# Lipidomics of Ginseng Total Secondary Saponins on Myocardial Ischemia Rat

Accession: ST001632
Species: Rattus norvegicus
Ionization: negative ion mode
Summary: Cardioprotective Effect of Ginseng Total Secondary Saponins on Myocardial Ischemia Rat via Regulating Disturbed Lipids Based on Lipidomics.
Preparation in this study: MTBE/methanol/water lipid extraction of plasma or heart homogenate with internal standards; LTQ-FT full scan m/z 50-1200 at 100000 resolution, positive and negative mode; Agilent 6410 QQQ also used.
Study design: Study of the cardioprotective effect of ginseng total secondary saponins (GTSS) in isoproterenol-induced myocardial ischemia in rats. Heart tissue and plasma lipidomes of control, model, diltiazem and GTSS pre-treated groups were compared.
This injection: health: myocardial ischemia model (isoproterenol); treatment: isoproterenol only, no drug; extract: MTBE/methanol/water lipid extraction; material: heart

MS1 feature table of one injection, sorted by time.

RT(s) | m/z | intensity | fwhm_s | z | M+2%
716 | 868.550 | 4.2e3 | 10 | - | -
716 | 858.489 | 2.2e3 | 6 | - | -
716 | 820.525 | 1.5e3 | 4 | - | -
717 | 836.543 | 1.3e4 | 5 | 1 | -
717 | 901.505 | 1.3e4 | 4 | - | -
717 | 764.523 | 4.2e3 | 6 | - | -
717 | 796.510 | 3.9e3 | 5 | - | -
718 | 900.575 | 1.3e4 | 6 | 1 | -
718 | 412.272 | 6.6e3 | 4 | - | -
718 | 922.482 | 5.0e3 | 5 | - | -
718 | 875.586 | 1.4e3 | 4 | - | -
720 | 441.773 | 3.1e3 | 4 | - | -
720 | 895.532 | 2.6e3 | 7 | - | -
720 | 787.471 | 2.2e3 | 4 | - | -
720 | 849.503 | 2.1e3 | 6 | - | -
721 | 868.531 | 1.3e4 | 7 | 1 | 18
721 | 820.513 | 1.1e4 | 9 | 1 | -
721 | 667.442 | 7.7e3 | 5 | - | -
721 | 719.487 | 7.6e3 | 5 | - | -
721 | 878.582 | 7.3e3 | 5 | - | -
721 | 400.272 | 6.6e3 | 4 | - | -
721 | 824.523 | 5.7e3 | 5 | - | -
721 | 801.529 | 3.8e3 | 8 | - | -
721 | 740.524 | 2.7e3 | 10 | - | -
722 | 429.766 | 1.1e4 | 6 | 2 | -
722 | 927.520 | 1.1e4 | 8 | 1 | -
722 | 986.535 | 7.3e3 | 5 | - | -
722 | 867.550 | 7.0e3 | 5 | - | -
722 | 763.560 | 6.9e3 | 5 | - | -
722 | 790.539 | 6.5e3 | 6 | - | -
722 | 851.646 | 2.8e3 | 4 | - | -
722 | 851.666 | 1.7e3 | 4 | - | -
723 | 758.497 | 1.0e4 | 7 | 1 | -
723 | 748.490 | 3.1e3 | 5 | - | -
723 | 851.358 | 2.2e3 | 9 | - | -
724 | 808.513 | 7.5e3 | 12 | - | -
724 | 844.555 | 3.6e3 | 5 | - | -
725 | 766.539 | 1.4e4 | 5 | - | -
725 | 816.531 | 1.1e4 | 4 | - | -
725 | 846.529 | 6.5e3 | 4 | - | -
725 | 910.522 | 5.2e3 | 4 | - | -
725 | 826.760 | 3.6e3 | 3 | - | -
725 | 826.777 | 3.5e3 | 3 | - | -
726 | 813.490 | 1.2e4 | 4 | - | -
726 | 841.499 | 9.1e3 | 13 | 1 | -
726 | 860.582 | 3.4e3 | 6 | - | -
726 | 826.851 | 2.6e3 | 6 | - | -
726 | 771.499 | 1.6e3 | 7 | - | -
726 | 828.643 | 1.2e3 | 6 | - | -
727 | 843.537 | 7.1e3 | 6 | - | -
727 | 774.507 | 4.5e3 | 5 | - | -
727 | 863.549 | 2.4e3 | 11 | - | -
727 | 850.923 | 1.7e3 | 9 | 3 | -
728 | 840.530 | 9.5e3 | 5 | 1 | -
728 | 867.550 | 7.3e3 | 6 | - | -
728 | 851.464 | 3.9e3 | 14 | - | -
728 | 850.830 | 3.6e3 | 4 | - | -
728 | 851.690 | 2.8e3 | 10 | - | -
728 | 850.811 | 2.7e3 | 10 | 2 | -
728 | 851.383 | 2.4e3 | 9 | 3 | -
728 | 850.894 | 2.4e3 | 9 | 2 | -
728 | 850.288 | 2.1e3 | 11 | - | -
728 | 850.245 | 2.1e3 | 8 | - | -
728 | 850.844 | 1.9e3 | 9 | - | -
728 | 851.100 | 1.8e3 | 8 | 3 | -
728 | 850.273 | 1.5e3 | 10 | - | -
729 | 847.534 | 1.4e4 | 6 | - | -
729 | 879.515 | 1.2e4 | 5 | 1 | -
729 | 869.554 | 1.2e4 | 5 | 1 | -
729 | 838.560 | 1.1e4 | 8 | 1 | -
729 | 737.535 | 8.8e3 | 6 | 1 | -
729 | 748.516 | 6.0e3 | 5 | - | -
729 | 748.546 | 5.2e3 | 5 | - | -
729 | 850.798 | 4.3e3 | 7 | - | -
729 | 748.508 | 3.8e3 | 9 | - | -
729 | 851.779 | 2.9e3 | 7 | - | -
729 | 850.851 | 2.3e3 | 8 | - | -
729 | 425.771 | 1.4e3 | 6 | - | -
730 | 764.555 | 7.0e3 | 6 | 1 | -
730 | 851.853 | 2.3e3 | 13 | - | -
730 | 850.864 | 2.2e3 | 11 | - | -
730 | 747.808 | 2.1e3 | 5 | - | -
731 | 822.528 | 1.1e4 | 6 | 1 | -
731 | 831.526 | 4.8e3 | 5 | - | -
731 | 797.533 | 4.5e3 | 7 | - | -
732 | 772.509 | 1.2e4 | 4 | - | -
732 | 809.517 | 9.6e3 | 9 | - | -
732 | 944.562 | 8.9e3 | 4 | - | -
732 | 810.564 | 3.8e3 | 5 | - | -
733 | 867.516 | 1.3e4 | 14 | 1 | -
733 | 856.510 | 6.6e3 | 4 | - | -
733 | 837.583 | 6.3e3 | 5 | - | -
734 | 821.532 | 7.4e3 | 8 | - | -
734 | 835.488 | 5.3e3 | 4 | - | -
734 | 741.496 | 3.7e3 | 6 | - | -
735 | 759.518 | 9.4e3 | 4 | - | -
735 | 885.831 | 3.3e3 | 5 | 2 | -
735 | 885.027 | 2.8e3 | 4 | 3 | -
736 | 885.767 | 6.0e3 | 4 | - | -
736 | 885.819 | 6.0e3 | 4 | - | -
736 | 885.289 | 5.0e3 | 5 | 3 | -
736 | 885.785 | 4.7e3 | 5 | - | -
736 | 885.252 | 4.2e3 | 3 | 2 | -
736 | 885.847 | 4.2e3 | 8 | 2 | -
736 | 886.391 | 4.1e3 | 8 | - | -
736 | 886.405 | 4.1e3 | 5 | - | -
736 | 885.928 | 3.5e3 | 5 | 2 | -
736 | 885.868 | 3.3e3 | 5 | 2 | -
736 | 885.187 | 2.7e3 | 8 | - | -
736 | 885.989 | 2.4e3 | 6 | - | -
737 | 721.503 | 1.3e4 | 4 | - | -
737 | 886.631 | 5.2e3 | 6 | - | -
737 | 843.549 | 5.2e3 | 4 | - | -
737 | 826.292 | 4.0e3 | 5 | 2 | -
737 | 826.860 | 3.5e3 | 4 | - | -
737 | 886.107 | 3.2e3 | 8 | 2 | -
737 | 863.436 | 2.4e3 | 6 | - | -
738 | 749.582 | 1.5e4 | 5 | - | -
738 | 816.531 | 8.1e3 | 6 | 1 | -
738 | 827.589 | 6.8e3 | 6 | - | -
738 | 826.192 | 5.1e3 | 7 | 2 | -
738 | 827.726 | 4.6e3 | 6 | - | -
738 | 826.268 | 3.4e3 | 4 | - | -
738 | 826.204 | 2.5e3 | 5 | - | -
738 | 884.990 | 2.1e3 | 4 | 3 | -
740 | 742.539 | 1.3e4 | 7 | 1 | -
740 | 802.216 | 3.0e3 | 5 | - | -
740 | 827.162 | 3.0e3 | 7 | - | -
740 | 802.102 | 2.2e3 | 7 | - | -
741 | 426.287 | 1.4e4 | 8 | 2 | -
741 | 803.596 | 1.0e4 | 4 | 1 | -
741 | 760.514 | 1.0e4 | 10 | - | -
741 | 803.659 | 6.4e3 | 6 | - | -
741 | 803.496 | 4.3e3 | 6 | - | -
741 | 802.796 | 4.2e3 | 4 | - | -
741 | 802.306 | 3.6e3 | 6 | 3 | -
741 | 803.809 | 3.4e3 | 5 | - | -
741 | 803.707 | 3.2e3 | 6 | - | -
741 | 803.690 | 3.0e3 | 6 | - | -
741 | 861.630 | 2.9e3 | 10 | - | -
741 | 802.225 | 2.3e3 | 5 | - | -
742 | 405.264 | 8.0e3 | 4 | - | -
742 | 803.722 | 4.5e3 | 4 | - | -
742 | 801.505 | 3.7e3 | 7 | - | -
743 | 580.494 | 7.1e3 | 5 | - | -
743 | 773.512 | 3.3e3 | 9 | - | -
744 | 768.554 | 1.1e4 | 6 | - | -
744 | 812.497 | 7.0e3 | 7 | - | -
744 | 862.597 | 7.0e3 | 7 | - | -
744 | 828.779 | 3.5e3 | 4 | - | -
744 | 829.695 | 3.3e3 | 9 | - | -
744 | 828.253 | 2.2e3 | 5 | 2 | -
744 | 801.872 | 2.0e3 | 6 | - | -
745 | 806.495 | 1.3e4 | 7 | 1 | -
745 | 819.550 | 8.2e3 | 8 | - | -
745 | 764.479 | 4.4e3 | 7 | - | -
745 | 829.682 | 3.2e3 | 6 | - | -
745 | 828.325 | 2.3e3 | 8 | - | -
747 | 865.485 | 4.3e3 | 12 | - | -
747 | 866.503 | 3.0e3 | 11 | - | -
748 | 740.490 | 1.3e4 | 9 | 1 | -
748 | 713.473 | 6.4e3 | 9 | - | -
748 | 899.564 | 6.1e3 | 6 | - | -
748 | 923.507 | 3.4e3 | 9 | - | -
749 | 816.519 | 2.7e3 | 5 | - | -
749 | 715.492 | 2.3e3 | 8 | - | -
750 | 762.564 | 6.6e3 | 5 | - | -
750 | 764.502 | 5.3e3 | 7 | - | -
750 | 879.507 | 3.3e3 | 4 | - | -
751 | 774.547 | 1.3e4 | 4 | 1 | -
751 | 439.301 | 1.3e4 | 5 | - | -
751 | 866.591 | 7.6e3 | 11 | 1 | -
751 | 880.563 | 6.7e3 | 6 | 1 | -
751 | 408.287 | 5.9e3 | 4 | - | -
751 | 879.348 | 1.4e3 | 4 | - | -
752 | 904.606 | 1.0e4 | 5 | - | -
752 | 761.532 | 9.2e3 | 6 | - | -
752 | 884.562 | 7.6e3 | 4 | - | -
752 | 868.561 | 6.9e3 | 4 | - | -
752 | 864.611 | 5.3e3 | 6 | - | -
753 | 778.535 | 1.3e4 | 6 | 1 | -
753 | 673.481 | 8.7e3 | 4 | - | -
753 | 878.863 | 2.0e3 | 5 | - | -
754 | 934.647 | 1.3e4 | 5 | 1 | -
754 | 814.515 | 1.1e4 | 6 | 1 | 36
754 | 862.561 | 6.9e3 | 7 | - | -
755 | 814.597 | 1.0e4 | 7 | - | -
756 | 402.292 | 1.3e4 | 4 | - | -
757 | 790.569 | 7.0e3 | 5 | - | -
757 | 790.448 | 5.3e3 | 9 | - | -
758 | 744.554 | 7.7e3 | 6 | - | -
758 | 854.904 | 5.7e3 | 5 | 2 | -
758 | 854.878 | 5.1e3 | 4 | - | -
758 | 854.857 | 4.8e3 | 5 | - | -
758 | 854.267 | 4.7e3 | 4 | 2 | -
758 | 854.847 | 4.6e3 | 7 | - | -
758 | 855.715 | 4.4e3 | 4 | - | -
758 | 854.314 | 4.2e3 | 6 | - | -
758 | 855.335 | 3.7e3 | 6 | 3 | -
758 | 855.148 | 3.3e3 | 4 | 3 | -
